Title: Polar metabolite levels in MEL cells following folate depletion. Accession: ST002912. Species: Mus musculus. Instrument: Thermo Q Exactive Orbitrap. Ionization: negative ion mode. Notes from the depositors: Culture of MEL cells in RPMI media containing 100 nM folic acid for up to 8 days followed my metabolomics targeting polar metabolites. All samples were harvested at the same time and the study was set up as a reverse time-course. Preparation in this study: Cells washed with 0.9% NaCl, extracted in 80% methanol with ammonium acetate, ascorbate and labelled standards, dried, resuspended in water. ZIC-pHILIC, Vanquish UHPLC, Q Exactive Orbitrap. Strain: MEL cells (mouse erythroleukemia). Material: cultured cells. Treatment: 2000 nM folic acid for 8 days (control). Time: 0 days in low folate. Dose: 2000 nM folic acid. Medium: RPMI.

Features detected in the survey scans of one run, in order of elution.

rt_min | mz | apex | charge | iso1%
11.51 | 322.046 | 4.3e4 | - | -
11.51 | 188.021 | 4.3e4 | - | -
11.51 | 332.022 | 3.7e4 | - | -
11.51 | 565.920 | 3.5e4 | - | -
11.55 | 125.025 | 8.0e4 | - | -
11.55 | 241.013 | 7.0e4 | - | -
11.55 | 185.082 | 5.4e4 | - | -
11.55 | 168.013 | 4.3e4 | - | -
11.55 | 72.970 | 3.5e4 | - | -
11.55 | 221.155 | 2.9e4 | - | -
11.55 | 127.040 | 2.8e4 | - | -
11.55 | 175.103 | 2.5e4 | - | -
11.58 | 115.077 | 7.1e4 | - | -
11.58 | 159.067 | 5.1e4 | - | -
11.58 | 127.052 | 3.7e4 | - | -
11.58 | 201.136 | 3.5e4 | - | -
11.58 | 242.962 | 3.2e4 | - | -
11.58 | 154.960 | 3.1e4 | - | -
11.58 | 309.174 | 3.0e4 | - | -
11.58 | 227.093 | 2.5e4 | - | -
11.62 | 289.069 | 3.5e5 | - | -
11.62 | 261.073 | 1.5e5 | - | -
11.62 | 349.043 | 1.3e5 | - | -
11.62 | 170.997 | 9.3e4 | - | -
11.62 | 271.058 | 7.7e4 | - | -
11.62 | 243.063 | 4.7e4 | - | -
11.62 | 174.955 | 4.5e4 | - | -
11.62 | 250.948 | 4.1e4 | - | -
11.62 | 305.053 | 4.0e4 | - | -
11.62 | 157.051 | 3.6e4 | - | -
11.62 | 204.914 | 3.5e4 | - | -
11.62 | 174.963 | 3.2e4 | - | -
11.62 | 158.945 | 3.1e4 | - | -
11.62 | 208.986 | 3.0e4 | - | -
11.62 | 515.234 | 2.5e4 | 1 | 16
11.66 | 132.868 | 8.6e4 | - | -
11.66 | 136.965 | 7.7e4 | - | -
11.66 | 254.016 | 6.9e4 | - | -
11.66 | 206.031 | 4.9e4 | - | -
11.66 | 142.999 | 4.3e4 | - | -
11.66 | 222.916 | 4.2e4 | - | -
11.66 | 94.984 | 4.0e4 | - | -
11.66 | 169.088 | 3.8e4 | - | -
11.66 | 239.141 | 3.8e4 | - | -
11.66 | 294.030 | 3.8e4 | - | -
11.66 | 323.063 | 3.2e4 | - | -
11.66 | 164.036 | 2.7e4 | - | -
11.66 | 114.952 | 2.6e4 | - | -
11.70 | 118.999 | 3.5e5 | - | -
11.70 | 351.058 | 3.4e5 | 1 | 15
11.70 | 431.101 | 1.7e5 | - | -
11.70 | 278.999 | 1.4e5 | - | -
11.70 | 226.997 | 1.2e5 | - | -
11.70 | 314.007 | 9.4e4 | - | -
11.70 | 359.044 | 8.5e4 | - | -
11.70 | 154.948 | 8.3e4 | - | -
11.70 | 173.958 | 6.9e4 | - | -
11.70 | 295.032 | 5.2e4 | - | -
11.70 | 441.182 | 5.0e4 | - | -
11.70 | 487.202 | 4.1e4 | - | -
11.70 | 208.935 | 3.9e4 | - | -
11.70 | 175.062 | 3.1e4 | - | -
11.70 | 155.072 | 2.9e4 | - | -
11.70 | 235.992 | 2.8e4 | - | -
11.74 | 243.473 | 3.9e5 | 2 | 28
11.74 | 252.478 | 1.3e5 | - | -
11.74 | 300.049 | 1.0e5 | - | -
11.74 | 253.003 | 9.8e4 | - | -
11.74 | 175.017 | 9.7e4 | - | -
11.74 | 149.010 | 9.1e4 | - | -
11.74 | 338.067 | 7.9e4 | - | -
11.74 | 114.937 | 6.5e4 | - | -
11.74 | 487.967 | 6.5e4 | - | -
11.74 | 134.865 | 5.2e4 | - | -
11.74 | 315.002 | 5.2e4 | - | -
11.74 | 244.471 | 4.8e4 | - | -
11.74 | 432.085 | 3.9e4 | - | -
11.74 | 328.060 | 3.9e4 | - | -
11.74 | 315.010 | 3.5e4 | - | -
11.74 | 364.987 | 3.4e4 | - | -
11.74 | 228.932 | 3.1e4 | - | -
11.74 | 211.035 | 2.6e4 | - | -
11.76 | 501.218 | 4.7e4 | - | -
11.78 | 386.018 | 3.0e5 | 1 | 11
11.78 | 487.952 | 1.6e5 | 1 | 27
11.78 | 210.034 | 9.2e4 | - | -
11.78 | 288.085 | 7.3e4 | - | -
11.78 | 306.051 | 7.3e4 | - | -
11.78 | 521.941 | 5.5e4 | - | -
11.78 | 212.835 | 4.5e4 | - | -
11.78 | 87.045 | 4.3e4 | - | -
11.78 | 187.098 | 4.1e4 | - | -
11.78 | 355.981 | 3.3e4 | - | -
11.78 | 298.915 | 2.9e4 | - | -
11.78 | 350.050 | 2.9e4 | - | -
11.82 | 187.025 | 1.8e5 | - | -
11.82 | 143.035 | 7.9e4 | - | -
11.82 | 143.072 | 6.7e4 | - | -
11.82 | 188.940 | 6.4e4 | - | -
11.82 | 380.545 | 3.8e4 | - | -
11.82 | 99.020 | 3.4e4 | - | -
11.82 | 100.004 | 3.2e4 | - | -
11.86 | 84.009 | 5.2e5 | - | -
11.86 | 405.074 | 1.8e5 | 1 | 23
11.86 | 356.977 | 1.5e5 | - | -
11.86 | 258.922 | 8.5e4 | - | -
11.86 | 203.057 | 6.5e4 | - | -
11.86 | 152.535 | 4.5e4 | - | -
11.86 | 238.021 | 4.0e4 | - | -
11.86 | 126.020 | 3.6e4 | - | -
11.86 | 140.979 | 3.4e4 | - | -
11.86 | 248.974 | 3.1e4 | - | -
11.90 | 343.009 | 5.1e5 | 1 | 10
11.90 | 78.959 | 4.1e5 | - | -
11.90 | 244.953 | 4.1e5 | - | -
11.90 | 633.131 | 3.9e5 | 1 | 22
11.90 | 236.024 | 3.5e5 | - | -
11.90 | 322.931 | 1.7e5 | - | -
11.90 | 359.003 | 1.3e5 | - | -
11.90 | 655.113 | 1.3e5 | - | -
11.90 | 338.006 | 1.2e5 | - | -
11.90 | 158.083 | 8.3e4 | - | -
11.90 | 226.943 | 7.8e4 | - | -
11.90 | 636.135 | 6.6e4 | - | -
11.90 | 649.099 | 5.7e4 | - | -
11.90 | 276.933 | 3.9e4 | - | -
11.90 | 138.942 | 3.8e4 | - | -
11.90 | 197.959 | 3.7e4 | - | -
11.90 | 199.098 | 2.8e4 | - | -
11.94 | 617.156 | 4.6e5 | 1 | 23
11.94 | 452.084 | 4.2e5 | 1 | 18
11.94 | 306.571 | 4.2e5 | 2 | 19
11.94 | 390.983 | 3.9e5 | 1 | 14
11.94 | 312.009 | 3.4e5 | - | -
11.94 | 225.538 | 2.7e5 | - | -
11.94 | 308.073 | 2.5e5 | - | -
11.94 | 275.089 | 2.1e5 | - | -
11.94 | 306.068 | 1.5e5 | - | -
11.94 | 389.986 | 1.0e5 | - | -
11.94 | 123.057 | 4.4e4 | - | -
11.94 | 336.900 | 4.1e4 | - | -
11.94 | 308.575 | 4.0e4 | - | -
11.94 | 170.978 | 4.0e4 | - | -
11.94 | 160.026 | 4.0e4 | - | -
11.94 | 148.965 | 3.8e4 | - | -
11.94 | 146.025 | 3.8e4 | - | -
11.94 | 158.010 | 3.8e4 | - | -
11.94 | 151.052 | 3.7e4 | - | -
11.94 | 639.138 | 3.6e4 | - | -
11.94 | 304.062 | 2.8e4 | - | -
11.94 | 374.999 | 2.8e4 | - | -
11.97 | 293.535 | 2.3e5 | 2 | 26
11.97 | 175.035 | 5.4e4 | - | -
11.97 | 468.960 | 5.3e4 | - | -
11.97 | 276.020 | 5.1e4 | - | -
11.97 | 334.959 | 4.8e4 | - | -
11.97 | 94.978 | 4.3e4 | - | -
11.97 | 610.062 | 4.2e4 | - | -
11.97 | 377.014 | 4.1e4 | - | -
11.97 | 667.069 | 4.1e4 | - | -
11.97 | 235.027 | 3.7e4 | - | -
11.97 | 182.059 | 3.4e4 | - | -
11.97 | 86.025 | 3.0e4 | - | -
11.97 | 282.994 | 2.6e4 | - | -
12.01 | 366.928 | 2.0e5 | - | -
12.01 | 281.016 | 2.0e5 | - | -
12.01 | 262.954 | 6.1e4 | - | -
12.05 | 496.990 | 4.1e5 | 1 | 11
12.05 | 261.073 | 3.5e5 | 1 | 10
12.05 | 270.940 | 3.0e5 | - | -
12.05 | 287.954 | 2.7e5 | - | -
12.05 | 504.946 | 2.6e5 | - | -
12.05 | 209.977 | 2.3e5 | - | -
12.05 | 348.918 | 1.3e5 | - | -
12.05 | 89.992 | 1.1e5 | - | -
12.05 | 289.950 | 1.0e5 | - | -
12.05 | 482.933 | 1.0e5 | - | -
12.05 | 290.947 | 7.3e4 | - | -
12.05 | 269.943 | 6.5e4 | - | -
12.05 | 90.993 | 5.6e4 | - | -
12.05 | 518.958 | 5.1e4 | 1 | 33
12.05 | 110.970 | 4.8e4 | - | -
12.05 | 365.932 | 4.8e4 | - | -
12.05 | 263.005 | 4.6e4 | - | -
12.05 | 258.976 | 4.6e4 | - | -
12.05 | 74.994 | 4.2e4 | - | -
12.05 | 507.934 | 3.2e4 | 1 | 45
12.05 | 445.019 | 3.1e4 | - | -
12.05 | 147.067 | 2.8e4 | - | -
12.09 | 501.936 | 2.3e5 | - | -
12.09 | 493.947 | 2.3e5 | 2 | 54
12.09 | 200.994 | 1.9e5 | - | -
12.09 | 240.978 | 1.5e5 | - | -
12.09 | 229.047 | 1.5e5 | - | -
12.09 | 482.999 | 1.4e5 | - | -
12.09 | 359.990 | 1.3e5 | - | -
12.09 | 512.925 | 1.3e5 | - | -
12.09 | 542.929 | 1.2e5 | - | -
12.09 | 542.891 | 9.1e4 | - | -
12.09 | 314.947 | 8.0e4 | - | -
12.09 | 132.995 | 7.0e4 | - | -
12.09 | 560.941 | 5.9e4 | - | -
12.09 | 144.946 | 5.7e4 | - | -
12.09 | 522.942 | 5.3e4 | - | -
12.09 | 526.928 | 4.8e4 | - | -
12.09 | 586.937 | 4.6e4 | - | -
12.09 | 271.940 | 4.3e4 | - | -
12.09 | 482.916 | 4.0e4 | - | -
12.09 | 273.006 | 3.5e4 | - | -
12.09 | 505.461 | 3.3e4 | - | -
12.09 | 509.423 | 2.5e4 | - | -
12.09 | 150.939 | 2.4e4 | - | -
12.11 | 502.438 | 4.9e4 | - | -
12.13 | 259.951 | 2.0e5 | - | -
12.13 | 252.960 | 1.9e5 | - | -
12.13 | 111.020 | 1.5e5 | - | -
12.13 | 267.439 | 1.5e5 | - | -
12.13 | 158.926 | 1.1e5 | - | -
12.13 | 335.991 | 1.0e5 | - | -
12.13 | 372.985 | 7.6e4 | - | -
12.13 | 526.912 | 7.1e4 | - | -
12.13 | 417.024 | 6.5e4 | - | -
12.13 | 440.943 | 6.1e4 | - | -
12.13 | 138.988 | 5.8e4 | - | -
12.13 | 392.905 | 5.5e4 | - | -
12.13 | 270.977 | 5.3e4 | - | -
12.13 | 252.915 | 4.1e4 | - | -
12.13 | 120.743 | 3.7e4 | - | -
12.13 | 94.984 | 3.3e4 | - | -
12.13 | 93.035 | 3.1e4 | - | -
12.13 | 144.031 | 2.7e4 | - | -
12.17 | 414.973 | 3.2e5 | - | -
12.17 | 302.967 | 3.0e5 | - | -
12.17 | 232.010 | 1.7e5 | - | -
12.17 | 304.983 | 1.5e5 | - | -
12.17 | 398.957 | 1.4e5 | - | -
12.17 | 174.938 | 1.4e5 | - | -
12.17 | 282.954 | 1.4e5 | - | -
12.17 | 264.943 | 1.3e5 | - | -
12.17 | 421.961 | 1.1e5 | - | -
12.17 | 306.999 | 1.1e5 | - | -
12.17 | 535.885 | 1.1e5 | - | -
12.17 | 320.978 | 1.1e5 | - | -
12.17 | 429.950 | 8.7e4 | - | -
12.17 | 844.943 | 8.1e4 | - | -
12.17 | 211.973 | 7.1e4 | - | -
12.17 | 114.020 | 6.5e4 | - | -
12.17 | 376.947 | 6.0e4 | - | -
12.17 | 437.926 | 5.7e4 | - | -
12.17 | 176.936 | 5.2e4 | - | -
12.17 | 156.067 | 5.1e4 | - | -
12.17 | 500.964 | 4.8e4 | - | -
12.17 | 270.926 | 4.5e4 | - | -
12.17 | 200.987 | 3.7e4 | - | -
12.17 | 213.187 | 3.4e4 | - | -
12.21 | 85.030 | 4.2e5 | - | -
12.21 | 290.968 | 3.5e5 | 1 | 11
12.21 | 169.493 | 1.8e5 | 2 | 37
12.21 | 678.991 | 1.7e5 | - | -
12.21 | 376.936 | 1.5e5 | - | -
12.21 | 380.959 | 7.2e4 | - | -
12.21 | 171.103 | 7.1e4 | - | -
12.21 | 700.972 | 6.9e4 | - | -
12.21 | 189.041 | 4.1e4 | - | -
12.21 | 211.002 | 4.0e4 | - | -
12.21 | 84.749 | 3.8e4 | - | -
12.21 | 235.122 | 2.5e4 | - | -
12.25 | 191.010 | 4.4e5 | - | -
12.25 | 196.924 | 3.8e5 | - | -
12.25 | 118.942 | 3.3e5 | - | -
12.25 | 190.932 | 1.9e5 | - | -
12.25 | 125.900 | 1.8e5 | - | -
12.25 | 152.918 | 1.5e5 | - | -
12.25 | 458.939 | 1.4e5 | - | -
12.25 | 409.045 | 1.0e5 | - | -
12.25 | 196.932 | 7.9e4 | - | -
12.25 | 195.927 | 7.6e4 | - | -
12.25 | 241.012 | 7.2e4 | - | -
12.25 | 214.987 | 6.7e4 | - | -
12.25 | 176.917 | 6.5e4 | - | -
12.25 | 602.913 | 4.8e4 | - | -
12.25 | 218.945 | 3.6e4 | - | -
12.25 | 131.024 | 3.5e4 | - | -
12.25 | 132.031 | 3.4e4 | - | -
12.25 | 173.082 | 3.3e4 | - | -
12.28 | 191.029 | 5.2e5 | - | -
12.28 | 375.039 | 4.0e5 | - | -
12.28 | 212.990 | 4.0e5 | - | -
12.28 | 391.034 | 3.6e5 | 1 | 14
12.28 | 98.956 | 2.8e5 | - | -
12.28 | 191.007 | 2.2e5 | - | -
12.28 | 138.971 | 2.1e5 | - | -
12.28 | 191.090 | 1.5e5 | - | -
12.28 | 264.953 | 1.4e5 | - | -
12.28 | 216.910 | 1.3e5 | - | -
12.28 | 231.000 | 1.2e5 | - | -
12.28 | 390.038 | 1.2e5 | - | -
12.28 | 241.218 | 9.4e4 | - | -
12.28 | 374.043 | 8.7e4 | - | -
12.28 | 310.970 | 7.4e4 | - | -
12.28 | 138.981 | 7.2e4 | - | -
12.28 | 107.934 | 7.0e4 | - | -
12.28 | 84.022 | 4.1e4 | - | -
12.28 | 363.036 | 3.8e4 | - | -
12.28 | 131.072 | 3.7e4 | - | -
12.28 | 252.982 | 2.8e4 | - | -
12.32 | 87.009 | 5.1e5 | - | -
12.32 | 213.002 | 2.9e5 | - | -
12.32 | 246.978 | 1.8e5 | - | -
12.32 | 228.967 | 1.2e5 | - | -
12.32 | 216.020 | 9.8e4 | - | -
12.32 | 95.006 | 7.0e4 | - | -
12.32 | 579.947 | 6.1e4 | - | -
12.32 | 269.249 | 5.9e4 | - | -
12.32 | 168.013 | 3.8e4 | - | -
12.32 | 152.047 | 3.6e4 | - | -
12.32 | 228.976 | 3.4e4 | - | -
12.36 | 217.017 | 2.9e5 | - | -
12.36 | 96.978 | 1.7e5 | - | -
12.36 | 191.033 | 1.7e5 | - | -
12.36 | 190.949 | 1.7e5 | - | -
12.36 | 194.028 | 1.2e5 | - | -
12.36 | 127.898 | 8.6e4 | - | -
12.36 | 260.476 | 7.9e4 | - | -
12.36 | 250.987 | 5.1e4 | - | -
12.36 | 130.999 | 3.9e4 | - | -
12.36 | 221.155 | 3.4e4 | - | -
12.36 | 501.444 | 2.7e4 | - | -
12.40 | 503.947 | 4.3e5 | - | -
12.40 | 183.997 | 3.0e5 | - | -
12.40 | 503.962 | 1.9e5 | 1 | 11
12.40 | 537.936 | 1.7e5 | - | -
12.40 | 252.468 | 1.6e5 | - | -
12.40 | 205.036 | 1.0e5 | - | -
12.40 | 365.038 | 9.1e4 | - | -
12.40 | 462.068 | 5.8e4 | - | -
12.40 | 150.939 | 3.2e4 | - | -
12.40 | 432.939 | 2.9e4 | - | -
12.42 | 519.925 | 1.1e5 | - | -
12.42 | 505.949 | 5.9e4 | 1 | 24
12.44 | 125.900 | 1.2e5 | - | -
12.44 | 390.983 | 1.0e5 | - | -
12.44 | 266.947 | 9.0e4 | - | -
12.44 | 259.459 | 6.5e4 | - | -
12.44 | 322.046 | 6.2e4 | - | -
12.44 | 541.907 | 5.5e4 | - | -
12.44 | 230.530 | 5.3e4 | - | -
12.44 | 191.040 | 4.9e4 | - | -
12.44 | 449.953 | 4.6e4 | - | -
12.44 | 187.098 | 4.2e4 | - | -
12.44 | 534.901 | 4.2e4 | - | -
12.44 | 166.015 | 4.1e4 | - | -
12.44 | 211.002 | 3.2e4 | - | -
12.44 | 169.088 | 2.8e4 | - | -
12.48 | 371.976 | 3.1e5 | - | -
12.48 | 98.967 | 1.8e5 | - | -
12.48 | 301.532 | 1.7e5 | - | -
12.48 | 450.950 | 1.4e5 | 1 | 25
12.48 | 129.039 | 5.0e4 | - | -
12.48 | 160.062 | 3.4e4 | - | -
12.48 | 264.976 | 3.4e4 | - | -
12.52 | 87.009 | 3.2e5 | - | -
12.52 | 94.993 | 1.9e5 | - | -
12.52 | 105.936 | 1.5e5 | - | -
12.52 | 626.056 | 5.0e4 | - | -
12.52 | 174.947 | 4.5e4 | - | -
12.52 | 134.865 | 4.3e4 | - | -
12.52 | 265.021 | 4.1e4 | - | -
12.52 | 146.025 | 4.1e4 | - | -
12.52 | 211.098 | 3.7e4 | - | -
12.52 | 94.984 | 3.6e4 | - | -
12.52 | 173.082 | 3.2e4 | - | -
12.52 | 147.067 | 2.8e4 | - | -
12.52 | 284.269 | 2.7e4 | - | -
12.52 | 133.087 | 2.6e4 | - | -
12.56 | 125.900 | 1.5e5 | - | -
12.56 | 297.154 | 5.3e4 | - | -
12.56 | 580.261 | 5.2e4 | - | -
12.56 | 336.329 | 4.4e4 | - | -
12.56 | 368.057 | 4.0e4 | - | -
12.56 | 268.960 | 2.9e4 | - | -
12.56 | 257.968 | 2.7e4 | - | -
12.56 | 96.009 | 2.6e4 | - | -
12.56 | 191.044 | 2.6e4 | - | -
12.60 | 99.009 | 2.9e5 | - | -
12.60 | 399.012 | 1.8e5 | - | -
12.60 | 191.108 | 9.8e4 | - | -
12.60 | 500.973 | 9.5e4 | - | -
12.60 | 319.032 | 6.9e4 | - | -
12.60 | 154.015 | 4.1e4 | - | -
12.60 | 199.002 | 4.0e4 | - | -
12.60 | 127.040 | 3.1e4 | - | -
12.60 | 213.187 | 2.8e4 | - | -
12.60 | 262.908 | 2.8e4 | - | -
12.60 | 91.040 | 2.7e4 | - | -
12.63 | 131.083 | 5.2e4 | - | -
12.63 | 336.900 | 4.9e4 | - | -
12.63 | 194.940 | 4.0e4 | - | -
12.63 | 214.833 | 4.0e4 | - | -
12.63 | 199.098 | 2.9e4 | - | -
